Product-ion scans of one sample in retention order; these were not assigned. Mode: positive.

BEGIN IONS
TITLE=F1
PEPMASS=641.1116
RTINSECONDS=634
409.2662 100
447.2903 91
496.3276 74
438.2858 68
380.2446 60
438.7856 60
467.3065 57
467.8046 56
351.2230 51
389.2496 50
117.0899 46
371.2368 44
380.7486 41
505.3323 37
175.1329 36
313.1985 31
409.7697 31
525.3454 31
342.2206 28
233.1747 28
496.8266 28
563.3760 27
END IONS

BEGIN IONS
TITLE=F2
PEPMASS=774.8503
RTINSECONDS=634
774.8521 100
726.4843 9
726.1569 8
726.8216 7
697.1337 5
727.4897 5
727.1534 4
460.8167 3
727.8252 3
351.2173 3
728.8073 3
712.1436 3
424.2697 3
497.3168 3
540.8574 3
367.2170 3
605.4041 3
620.3997 3
233.1803 3
696.7834 3
770.5970 3
175.1348 3
END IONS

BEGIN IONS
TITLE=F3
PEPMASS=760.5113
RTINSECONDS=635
760.5121 100
711.8137 10
712.1507 10
712.4853 7
711.4775 6
648.4359 5
757.8486 4
648.7662 4
405.2393 3
697.1382 3
562.3715 3
402.2554 3
151.0848 3
706.1312 2
696.8025 2
648.1124 2
446.2981 2
758.1586 2
468.2993 2
359.2203 2
432.2775 2
521.3193 2
END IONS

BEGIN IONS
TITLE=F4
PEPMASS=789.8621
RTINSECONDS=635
789.8614 100
746.1716 4
745.8347 4
745.5013 4
505.3132 4
697.4694 4
621.4000 3
711.8160 3
447.2804 3
496.3320 3
648.0981 3
409.2656 3
760.1741 3
746.5037 2
712.1531 2
570.3777 2
489.3121 2
711.4776 2
534.3351 2
696.8118 2
438.2845 2
737.4941 2
END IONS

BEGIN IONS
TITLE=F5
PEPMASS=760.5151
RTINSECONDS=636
760.5170 100
711.8138 6
712.1530 6
711.4835 4
381.2368 3
712.4883 2
233.1753 2
175.1345 2
446.2945 2
679.4727 2
482.3163 2
316.1863 2
758.2024 2
648.7724 1
648.4344 1
439.2786 1
498.8488 1
475.3072 1
467.8074 1
648.1133 1
707.1492 1
697.4679 1
END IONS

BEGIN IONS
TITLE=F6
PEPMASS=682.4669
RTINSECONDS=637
682.4679 100
175.1349 2
662.7828 2
438.2933 2
678.9540 2
331.2118 2
489.3245 2
576.3943 2
419.2629 2
679.4548 2
115.0754 2
313.2065 1
663.4546 1
344.2251 1
518.3378 1
431.2782 1
678.6986 1
402.7579 1
447.2960 1
667.9322 1
505.3393 1
491.3237 1
END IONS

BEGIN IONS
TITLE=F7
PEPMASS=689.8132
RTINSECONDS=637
648.1072 100
648.4426 83
453.2941 60
117.0932 53
447.2946 49
424.2697 43
395.2521 43
419.2637 41
453.8009 41
409.2671 40
482.3109 36
563.3747 34
540.3536 34
366.2314 33
361.2173 31
438.2896 31
108.0859 29
511.8395 28
467.3069 28
373.2352 28
389.2521 27
380.2463 27
END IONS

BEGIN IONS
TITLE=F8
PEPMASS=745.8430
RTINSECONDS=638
745.8458 100
697.1442 10
697.4775 9
696.8133 4
697.8146 3
446.2904 3
743.5010 2
698.1455 2
99.0820 2
682.4664 2
742.8406 2
496.3246 2
117.0932 2
453.2966 2
648.1052 2
468.7962 1
366.2313 1
682.1324 1
598.9047 1
468.2946 1
233.1761 1
424.7837 1
END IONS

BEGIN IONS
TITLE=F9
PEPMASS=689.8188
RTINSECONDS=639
496.3326 100
453.3006 97
648.1099 95
482.3170 93
117.0910 93
366.2306 86
511.8451 84
424.2767 78
433.2805 74
395.2535 71
447.2951 71
667.4493 70
453.8006 70
667.7936 69
419.2664 67
511.3394 63
389.2572 62
424.7794 61
448.3039 58
371.2417 57
648.4466 55
540.3628 55
END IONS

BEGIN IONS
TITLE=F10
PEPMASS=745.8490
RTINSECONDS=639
745.8489 100
697.1480 5
697.4870 4
696.8125 3
697.8198 2
505.3364 2
447.2991 2
563.3808 1
115.0796 1
726.8157 1
737.5118 1
698.1539 1
482.3190 1
373.7417 1
704.4822 1
591.3917 1
468.3044 1
468.8001 1
351.2342 1
439.2872 1
87.0447 1
410.2617 1
END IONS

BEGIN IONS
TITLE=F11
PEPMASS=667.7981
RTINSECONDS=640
667.7982 100
648.1134 12
648.4518 10
505.3398 5
648.7874 4
621.4231 4
467.3150 4
447.3020 3
554.3770 3
371.2470 3
389.2558 3
331.2128 2
496.8319 2
525.3560 2
438.2961 2
563.3859 2
226.9574 2
503.3200 2
506.3531 2
649.4487 2
108.0880 2
487.3264 2
END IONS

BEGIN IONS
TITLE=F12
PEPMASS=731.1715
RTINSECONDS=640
731.1725 100
682.4713 9
682.8058 8
682.1370 8
683.1369 4
683.4844 4
417.2693 3
728.1719 3
712.1553 3
591.3951 3
711.8167 2
460.3127 2
505.3338 2
467.3210 2
728.8412 2
175.1350 2
389.2570 2
424.2750 2
563.3871 2
409.2671 2
504.3415 2
482.3229 2
END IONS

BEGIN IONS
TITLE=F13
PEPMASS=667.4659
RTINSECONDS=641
667.4662 100
447.2998 3
563.3882 2
438.2979 2
496.8410 2
496.3373 2
409.7709 2
648.4536 2
389.2609 2
409.2734 2
648.7735 2
621.4322 1
351.2305 1
438.7954 1
467.3203 1
371.2477 1
273.1964 1
117.0930 1
313.2053 1
468.3128 1
233.1773 1
448.3029 1
END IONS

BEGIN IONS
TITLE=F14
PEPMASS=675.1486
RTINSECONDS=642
402.2666 100
433.2867 97
460.3100 85
447.2989 81
389.2561 76
117.0938 75
373.7443 61
409.2735 58
431.2894 58
525.3513 55
438.7947 54
505.3433 54
375.2441 54
496.8391 54
438.2915 53
380.2497 53
489.3277 53
496.3363 52
331.2152 51
495.3266 49
665.4452 49
373.2437 48
END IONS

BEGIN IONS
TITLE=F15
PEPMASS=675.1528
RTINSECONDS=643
431.2880 100
489.3315 77
389.2610 77
460.3089 76
409.2787 71
671.4653 67
438.3000 67
505.3519 65
402.2703 60
313.2055 56
375.2419 56
409.7782 52
563.3898 51
351.2336 48
117.0936 46
380.2540 46
115.0791 45
431.7891 43
547.3786 43
461.3145 42
491.3301 41
525.3647 41
END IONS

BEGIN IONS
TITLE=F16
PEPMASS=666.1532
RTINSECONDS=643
496.3471 100
389.2616 97
409.2763 87
447.3046 82
467.3209 79
563.3918 79
175.1369 74
438.3007 73
117.0934 66
525.3634 66
505.3466 63
496.8423 62
621.4359 50
438.7982 47
553.3809 47
497.3462 45
409.7777 42
371.2500 41
429.2978 40
351.2362 39
663.1343 38
622.4328 38
END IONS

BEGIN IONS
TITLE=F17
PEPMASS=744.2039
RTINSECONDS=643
740.8442 100
741.1787 94
117.0927 71
740.5171 71
696.8209 69
697.1514 69
447.3028 69
380.2511 67
697.4894 65
446.2980 62
526.8530 59
468.3146 58
740.1854 55
467.8224 50
409.7802 50
409.2786 49
584.9060 49
467.3259 48
323.2018 48
525.3608 47
497.8319 46
683.1539 46
END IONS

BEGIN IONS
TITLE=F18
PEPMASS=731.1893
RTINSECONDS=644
731.1901 100
682.8245 4
682.4880 3
682.1573 2
417.2810 2
117.0956 2
505.3493 2
389.2648 2
467.3221 1
447.3075 1
683.1539 1
475.3192 1
667.8022 1
438.2989 1
562.8830 1
533.3638 1
695.4864 1
417.7831 1
388.2614 1
405.2670 1
375.2496 1
419.2670 1
END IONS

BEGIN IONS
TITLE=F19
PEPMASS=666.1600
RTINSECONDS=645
438.3026 100
621.4397 78
447.3095 77
496.3487 76
563.3947 71
380.2606 63
467.3256 62
389.2638 62
505.3525 61
438.8073 57
409.2873 56
409.7817 47
525.8687 46
117.0958 46
525.3682 44
186.1307 42
371.2544 41
467.8241 41
342.2327 40
313.2127 39
331.2204 38
496.8419 38
END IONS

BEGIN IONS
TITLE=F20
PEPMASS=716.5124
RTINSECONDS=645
716.5126 100
668.1474 6
667.8176 6
667.4805 4
447.3060 3
668.4813 3
668.8103 3
482.3276 2
511.3509 2
714.9893 2
409.2814 2
714.1844 2
682.2126 2
186.1267 2
366.2430 2
453.3085 2
512.3479 2
395.2657 2
438.3040 1
612.4333 1
651.4509 1
302.7123 1
END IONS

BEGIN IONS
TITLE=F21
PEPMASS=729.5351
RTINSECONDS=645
682.4886 100
682.8248 77
682.1548 75
726.5134 41
683.1573 39
446.2981 34
405.2611 32
447.3077 31
467.3267 29
460.3198 28
438.3049 28
438.8067 26
725.8466 26
175.1374 25
388.2563 24
389.2648 24
496.3457 24
533.3669 23
409.2846 22
505.3496 22
621.4429 21
475.3212 21
END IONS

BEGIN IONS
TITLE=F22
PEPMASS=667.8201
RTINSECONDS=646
667.8202 100
438.3096 2
447.3130 2
389.2711 1
409.2867 1
505.3576 1
496.3513 1
117.0973 1
467.3301 1
563.4039 1
380.2645 1
467.8336 1
621.4456 1
525.8791 1
331.2235 1
496.8531 1
313.2145 1
409.7876 1
351.2415 1
186.1326 1
525.3738 1
503.3413 1
END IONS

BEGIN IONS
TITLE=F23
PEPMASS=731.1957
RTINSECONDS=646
731.1956 100
389.2693 2
446.3082 1
475.3271 1
682.4962 1
683.1626 1
682.8328 1
496.3486 1
505.3580 1
359.2383 1
667.4853 1
563.4085 1
117.0954 1
447.3091 1
679.4902 1
504.8453 1
453.3172 1
504.3490 1
562.3890 1
682.1587 1
621.4495 1
313.2136 1
END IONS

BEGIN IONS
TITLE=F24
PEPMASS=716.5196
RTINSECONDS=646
716.5197 100
667.4833 6
668.1534 4
667.8156 4
668.4835 2
467.3311 2
453.3104 2
621.4503 2
453.8120 2
389.2680 1
424.2975 1
186.1343 1
715.0140 1
668.8193 1
467.8290 1
447.3127 1
540.3780 1
424.7930 1
438.8111 1
438.3094 1
669.1587 1
714.1926 1
END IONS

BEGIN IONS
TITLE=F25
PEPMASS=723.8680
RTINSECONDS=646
667.8170 100
667.4861 55
668.1518 50
682.4984 27
682.1602 26
388.2547 20
668.4927 19
417.2838 18
389.2699 17
447.3099 16
496.3487 16
701.8501 13
417.7854 13
117.0936 13
533.3667 13
475.3282 13
186.1275 12
437.3050 11
233.1867 11
438.3114 11
467.8293 11
591.4100 11
END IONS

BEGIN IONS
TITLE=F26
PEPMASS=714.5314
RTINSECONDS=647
667.8184 100
667.4850 92
668.1519 66
668.4875 19
540.3719 13
668.8210 12
380.2650 12
453.3171 12
409.2849 11
669.1640 11
511.3586 10
366.2432 10
711.8416 10
331.2250 10
467.8336 10
679.4899 10
419.2823 9
477.3278 9
395.2664 9
424.2916 9
157.1097 8
467.3279 8
END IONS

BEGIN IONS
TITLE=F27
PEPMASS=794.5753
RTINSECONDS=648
794.5719 100
730.8523 5
745.5403 5
173.1027 5
667.8248 5
682.4860 4
746.2083 4
563.4064 4
746.5399 4
792.9564 4
746.8750 4
731.1984 4
740.6096 4
789.5823 3
649.4797 3
668.1489 3
682.8305 3
321.2221 3
745.5480 3
540.8686 3
792.2459 3
702.1766 3
END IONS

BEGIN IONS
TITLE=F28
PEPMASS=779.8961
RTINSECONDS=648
779.8967 100
731.5284 12
731.1965 12
667.8234 10
667.4935 10
730.8605 9
731.8633 7
716.1740 7
668.1536 5
668.5009 5
504.3456 4
716.5201 4
732.5426 4
775.2115 3
732.2019 3
402.2643 3
446.2980 3
682.1691 3
715.0709 3
133.0959 3
760.5224 3
777.5666 3
END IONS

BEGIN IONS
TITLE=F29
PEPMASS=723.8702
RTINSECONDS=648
667.8198 100
668.1537 70
667.4850 65
496.3585 28
701.8433 25
117.0960 25
682.4931 24
475.3265 23
447.3130 23
682.1616 22
175.1436 21
562.3961 21
389.2685 20
438.3058 20
668.4930 20
722.1774 19
380.2600 17
351.2393 17
505.3549 17
668.8210 16
405.2688 16
409.2819 16
END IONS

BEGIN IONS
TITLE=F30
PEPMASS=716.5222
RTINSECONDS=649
716.5236 100
668.1564 4
667.8179 3
667.4814 2
438.3068 2
668.4885 2
511.3649 2
477.3250 2
453.3133 2
424.2896 1
447.3140 1
496.3546 1
467.3351 1
438.8116 1
453.8198 1
482.8454 1
569.4010 1
117.0980 1
482.3345 1
380.2647 1
409.2841 1
679.4962 1
END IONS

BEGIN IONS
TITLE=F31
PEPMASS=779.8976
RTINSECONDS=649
779.8986 100
731.5308 13
731.1990 11
731.8672 7
730.8634 7
667.4792 6
668.1506 5
732.2012 5
667.8187 4
475.3229 4
347.2244 4
776.9069 3
424.2893 3
716.1802 3
716.8522 3
206.1504 3
760.2069 3
577.9086 3
668.4874 3
583.4273 2
555.8922 2
716.5286 2
END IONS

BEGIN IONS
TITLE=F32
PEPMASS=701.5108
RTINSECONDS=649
701.5098 100
682.4988 6
389.2727 5
115.0814 4
409.2854 3
117.0959 3
682.1595 3
108.0913 3
692.5193 3
438.3050 3
373.2523 3
682.8328 3
649.4723 2
660.2300 2
576.4119 2
505.3561 2
621.4484 2
697.8303 2
157.1146 2
380.2715 2
564.4197 2
679.4916 2
END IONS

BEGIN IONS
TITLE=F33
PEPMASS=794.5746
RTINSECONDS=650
794.5722 100
716.5257 9
667.4933 8
745.8732 7
668.1525 6
380.2674 5
447.3058 5
792.2264 4
716.8585 4
730.8611 4
746.5340 4
701.5073 4
677.4788 3
682.1749 3
371.2578 3
512.3463 3
330.2173 3
710.8409 3
721.3636 3
367.2480 3
682.4901 3
438.3110 3
END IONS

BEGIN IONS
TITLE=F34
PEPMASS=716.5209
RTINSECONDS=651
716.5211 100
668.1509 2
667.8184 2
438.3069 2
667.4824 2
505.3578 1
668.4870 1
467.3317 1
117.0977 1
511.3561 1
453.3153 1
460.3151 1
496.3526 1
563.4080 1
540.8787 1
366.2491 1
351.2400 1
525.3774 1
424.2932 1
535.3708 1
482.8356 1
569.4025 1
END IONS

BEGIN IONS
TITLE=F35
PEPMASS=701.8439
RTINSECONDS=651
701.8447 100
447.3119 2
409.2822 2
505.3551 2
467.3305 2
431.3017 2
175.1380 2
461.3256 1
679.4918 1
518.8769 1
563.4075 1
460.3196 1
682.1555 1
460.8173 1
255.1693 1
117.0966 1
373.2563 1
344.2300 1
554.4003 1
503.3513 1
602.7571 1
433.2969 1
END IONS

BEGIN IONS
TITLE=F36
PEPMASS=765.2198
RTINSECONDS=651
765.2195 100
716.5204 17
716.1873 14
716.8546 14
717.1923 8
717.5154 5
716.6151 3
762.5528 3
667.4894 3
745.5258 3
651.4548 3
475.3220 2
525.3727 2
405.2697 2
545.3845 2
730.0291 2
504.3508 2
176.1550 2
468.3145 2
729.7494 2
540.8775 2
347.2133 2
END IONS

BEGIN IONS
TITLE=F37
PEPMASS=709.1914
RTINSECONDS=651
667.4887 100
453.3122 63
667.8149 62
707.5052 61
424.7945 55
361.2354 52
175.1418 45
686.8335 44
687.1685 42
424.2957 38
569.8972 34
511.3592 33
482.3376 33
540.8826 33
395.2716 31
117.0984 31
357.2435 30
313.2144 29
366.7523 28
389.2695 28
598.4363 28
390.2721 27
END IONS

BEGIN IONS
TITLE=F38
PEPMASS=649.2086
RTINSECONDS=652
649.2063 100
417.2837 13
417.7833 12
505.3604 12
490.3414 11
157.1281 10
593.4147 10
498.3150 9
309.7077 9
313.2181 9
595.3967 9
592.3943 9
107.0745 8
569.4105 8
438.3015 8
410.2837 8
435.2768 8
166.0932 7
388.2630 7
635.9338 7
137.1210 7
408.2567 7
END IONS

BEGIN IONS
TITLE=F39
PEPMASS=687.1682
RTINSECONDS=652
687.1663 100
667.4852 18
667.8167 16
668.1526 10
467.3239 6
679.4968 4
685.4799 4
389.2762 3
438.8151 3
554.4079 3
549.3911 3
496.8462 3
563.4060 3
331.2260 2
621.4495 2
505.3585 2
671.7301 2
409.2899 2
467.8287 2
380.2613 2
273.1840 2
291.2290 2
END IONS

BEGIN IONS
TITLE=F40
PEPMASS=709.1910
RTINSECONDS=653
687.1717 100
667.4871 78
667.8163 70
707.4996 61
482.3390 53
686.8317 46
511.3540 43
505.3587 37
453.3097 36
453.8126 32
424.2967 30
467.8268 29
389.2728 29
438.3038 28
366.2451 28
707.1600 27
706.8418 27
429.3011 26
431.8037 26
525.3674 26
115.0769 25
454.3243 25
END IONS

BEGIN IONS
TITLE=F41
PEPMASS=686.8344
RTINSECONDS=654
686.8334 100
667.4832 5
467.3323 4
186.1338 3
667.8188 3
233.1863 3
505.3576 3
409.2888 3
679.4985 2
668.1490 2
117.0962 2
409.7833 2
525.3713 2
447.3143 2
496.3531 2
438.3165 2
467.8199 2
621.4476 2
438.8077 2
622.4517 2
554.4014 2
389.2731 2
END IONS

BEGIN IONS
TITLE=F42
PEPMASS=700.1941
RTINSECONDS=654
696.7432 100
447.3135 81
697.2452 78
409.2855 66
518.3680 63
433.2988 62
389.2762 61
438.3074 61
505.3580 60
489.3421 58
696.9944 57
117.0972 56
621.4440 52
679.4957 50
431.2989 49
380.2628 49
697.5037 48
467.3299 48
547.3864 46
438.8148 43
373.2560 42
696.8522 41
END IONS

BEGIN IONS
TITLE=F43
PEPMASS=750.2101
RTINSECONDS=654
750.2131 100
701.5099 20
701.8445 19
702.1813 14
702.8430 7
702.5118 6
496.3580 4
730.8589 4
438.8104 4
748.5518 4
439.3092 3
686.8333 3
703.1697 3
737.5400 3
186.1305 3
388.2648 3
429.3020 3
445.2959 3
373.2521 3
554.3986 3
563.4076 2
748.2210 2
END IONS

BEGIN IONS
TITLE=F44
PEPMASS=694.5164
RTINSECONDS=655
460.3226 100
431.3028 69
496.8567 64
518.3586 63
373.2548 61
409.2877 61
467.3304 54
438.3126 53
447.3144 51
525.3806 48
491.3407 45
496.3482 44
389.2739 43
576.4249 41
621.4439 40
117.0961 40
431.8034 40
375.2518 38
402.7864 37
438.8108 37
461.3237 37
489.3469 37
END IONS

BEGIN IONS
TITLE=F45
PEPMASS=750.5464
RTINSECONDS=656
750.5465 100
702.1798 10
701.8431 10
701.5128 7
702.5119 5
702.8516 3
467.3351 3
679.4950 2
347.2213 2
380.2618 2
496.8600 2
504.3562 2
731.2376 2
402.2788 2
447.3164 2
438.3087 2
475.3297 2
579.4011 2
380.7871 2
687.1519 2
696.7489 2
233.1892 2
END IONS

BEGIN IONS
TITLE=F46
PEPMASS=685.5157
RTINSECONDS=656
389.2690 100
409.2862 98
438.3104 97
679.4910 79
621.4495 69
467.3311 69
496.3535 69
447.3142 68
563.4012 59
682.4892 57
682.1616 57
380.2669 54
603.4340 54
233.1842 48
467.8317 47
525.8799 45
331.2231 44
682.8376 44
554.3995 43
505.3585 41
525.3760 40
438.8141 39
END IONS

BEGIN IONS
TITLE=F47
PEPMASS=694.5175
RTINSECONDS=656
467.3278 100
409.2841 72
438.3095 61
402.2771 61
373.2575 61
431.2967 59
117.0963 52
460.3212 52
380.2656 48
547.3897 48
375.2548 46
433.2991 46
389.2697 45
489.3422 45
489.8394 40
547.8855 40
692.4938 39
467.8361 37
496.3512 37
505.3581 36
525.8715 35
518.8750 34
END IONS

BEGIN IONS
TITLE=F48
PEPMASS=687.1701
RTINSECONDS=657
687.1707 100
685.4810 2
447.3162 2
467.3279 2
496.3513 2
438.3100 2
380.2641 2
505.3562 2
389.2683 2
409.2883 1
563.4108 1
117.0966 1
467.8296 1
525.3774 1
679.4894 1
621.4481 1
438.8082 1
390.2704 1
175.1415 1
680.4933 1
186.1346 1
371.2587 1
END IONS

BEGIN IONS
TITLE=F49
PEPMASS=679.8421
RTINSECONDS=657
389.2688 100
409.2867 90
438.3100 88
380.2651 76
447.3155 64
175.1458 63
467.3313 62
505.3602 57
496.3514 51
342.2355 50
117.0947 49
380.7755 49
331.2244 46
554.3975 43
496.8533 41
186.1353 41
233.1875 40
438.8151 38
409.7863 36
371.2585 34
563.4080 34
351.2403 33
END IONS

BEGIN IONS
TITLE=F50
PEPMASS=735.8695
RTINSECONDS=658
735.8696 100
686.8320 18
687.5073 16
687.1705 15
687.8377 8
409.2829 5
716.8564 5
688.5005 4
686.5251 3
733.5294 3
511.3495 3
525.3708 3
505.3606 3
395.2781 3
186.1324 3
701.8483 3
706.1736 3
696.7437 3
688.1656 2
453.3105 2
716.5145 2
716.1860 2
END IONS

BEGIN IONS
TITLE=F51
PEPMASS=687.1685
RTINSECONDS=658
687.1685 100
447.3125 2
685.4818 2
438.3083 2
389.2685 2
563.4010 2
496.3481 2
679.4915 2
409.2834 2
467.3318 1
621.4442 1
525.3733 1
313.2114 1
505.3596 1
496.8501 1
380.2628 1
554.8951 1
467.8294 1
342.2335 1
564.4100 1
117.0971 1
351.2383 1
END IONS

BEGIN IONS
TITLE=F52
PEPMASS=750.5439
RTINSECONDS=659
750.5443 100
702.1761 5
701.8389 4
447.3138 2
388.2653 2
504.3461 2
701.5063 2
438.3074 2
563.3994 2
504.8527 2
389.2660 2
380.2629 2
405.2655 1
417.2830 1
702.5131 1
695.4802 1
679.4940 1
475.3239 1
467.3306 1
737.5357 1
686.8315 1
505.3598 1
END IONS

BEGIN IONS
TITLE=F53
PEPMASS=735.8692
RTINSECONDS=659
735.8677 100
687.5002 15
686.8331 11
687.1644 10
687.8309 5
688.1724 3
380.2607 3
733.5410 3
696.9838 2
467.3296 2
117.0989 2
716.8549 2
688.4968 2
716.1833 2
424.2917 2
395.7696 2
732.8776 2
215.1529 2
438.3014 2
447.3120 2
651.4592 2
540.3824 2
END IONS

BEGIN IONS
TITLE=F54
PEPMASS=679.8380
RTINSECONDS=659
409.2836 100
380.2614 72
389.2676 57
438.3070 57
467.3293 49
380.7626 47
447.3156 45
186.1324 42
505.3557 40
438.8082 36
496.3523 36
467.8306 35
175.1415 33
496.8521 31
117.0970 29
371.2575 29
525.3748 28
525.8729 26
409.7870 25
313.2141 25
612.4407 23
554.4005 22
END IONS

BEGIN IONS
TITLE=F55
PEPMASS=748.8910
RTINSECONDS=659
701.8417 100
701.5076 72
702.1765 60
446.3055 25
525.8803 20
686.8315 19
482.3326 18
504.3493 17
463.3095 16
496.3487 16
165.1102 16
505.3575 15
417.2889 15
438.3101 15
388.2587 14
745.5276 14
179.1250 14
447.3107 14
745.8688 13
702.8454 13
702.5132 13
388.7585 12
END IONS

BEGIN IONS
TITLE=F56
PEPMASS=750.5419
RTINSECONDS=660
750.5419 100
701.8399 4
702.1803 2
438.3061 2
701.5040 2
467.3265 2
687.1622 2
447.3155 2
446.3054 2
621.4428 2
409.2816 1
431.3000 1
707.4949 1
686.8358 1
165.1100 1
380.2630 1
446.8253 1
475.8359 1
133.0930 1
477.3205 1
591.4186 1
505.3588 1
END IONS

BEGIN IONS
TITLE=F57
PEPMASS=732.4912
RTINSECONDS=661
687.1658 100
686.8299 89
687.4985 63
688.1715 24
687.8320 23
730.8515 18
424.2875 15
621.4388 15
438.3047 14
467.8267 11
730.5217 11
453.3091 10
438.8068 9
233.1847 9
540.3750 8
366.2498 8
389.2645 8
482.8382 8
496.8457 8
361.2309 8
351.2371 7
447.3163 7
END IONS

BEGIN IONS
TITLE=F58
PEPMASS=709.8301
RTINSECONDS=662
687.1644 100
686.8312 86
687.5012 73
687.8325 36
688.1678 13
707.7476 9
706.5153 8
706.8450 7
706.1735 7
688.8304 5
707.5082 5
707.8386 4
687.4097 4
687.6101 4
707.9946 4
233.1869 4
561.3790 4
387.2579 4
708.2434 4
687.0546 4
686.5319 4
707.1729 4
END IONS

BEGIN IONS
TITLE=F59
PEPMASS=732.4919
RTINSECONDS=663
687.1655 100
686.8287 85
687.5009 66
687.8353 25
453.3120 15
447.3131 12
730.8544 11
409.2847 11
395.2682 11
395.7739 10
651.4612 10
505.3529 10
525.3722 10
540.8815 10
688.1619 10
424.2908 9
438.8124 9
366.7483 9
467.3245 9
482.3336 8
419.2805 8
535.3703 8
END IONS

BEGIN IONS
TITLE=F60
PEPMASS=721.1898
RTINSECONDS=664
721.1899 100
701.8472 3
373.2576 3
719.2372 3
431.3028 3
491.3247 3
438.8181 3
447.3143 2
719.0001 2
715.8665 2
448.3158 2
433.2962 2
186.1293 2
375.2475 2
671.4698 2
686.2342 2
505.3617 2
518.3758 2
344.2252 2
402.7776 2
409.2817 2
438.3006 2
END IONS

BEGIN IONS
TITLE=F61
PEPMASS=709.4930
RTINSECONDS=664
687.1649 100
686.8298 92
687.4974 61
687.8253 40
706.5146 29
706.8456 17
706.1774 13
707.4969 10
688.1642 9
705.8406 8
707.1852 8
674.7336 4
707.8257 4
179.1192 4
372.2404 4
707.2574 4
688.3900 4
277.2129 3
686.9212 3
343.2335 3
688.8314 3
700.8013 3
END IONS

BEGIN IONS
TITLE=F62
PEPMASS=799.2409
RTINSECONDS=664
799.2429 100
686.8282 13
687.1610 12
750.5399 10
687.5058 9
750.8765 8
750.1962 7
751.2076 6
687.8254 4
504.3553 4
516.8637 4
736.1995 4
371.2514 4
751.5257 4
796.2259 4
621.4399 4
754.5449 3
496.3514 3
409.2815 3
751.8639 3
735.5318 3
548.3751 3
END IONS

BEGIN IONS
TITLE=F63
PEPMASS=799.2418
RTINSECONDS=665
799.2420 100
750.5420 9
750.8698 7
687.4902 5
438.3124 5
735.8622 4
750.2014 4
721.1897 4
687.1671 4
706.5119 4
796.5304 3
686.8298 3
439.2947 3
688.1672 3
388.2649 3
796.5749 3
735.5261 3
432.7987 3
322.2256 3
606.4216 3
612.4396 3
89.0633 2
END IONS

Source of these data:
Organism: Mus musculus
Acquired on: maXis
Treatment: drinking water only (control)
Treatment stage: Post-treatment
Method: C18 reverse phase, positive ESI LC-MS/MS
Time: day after treatment: d9
Material: feces
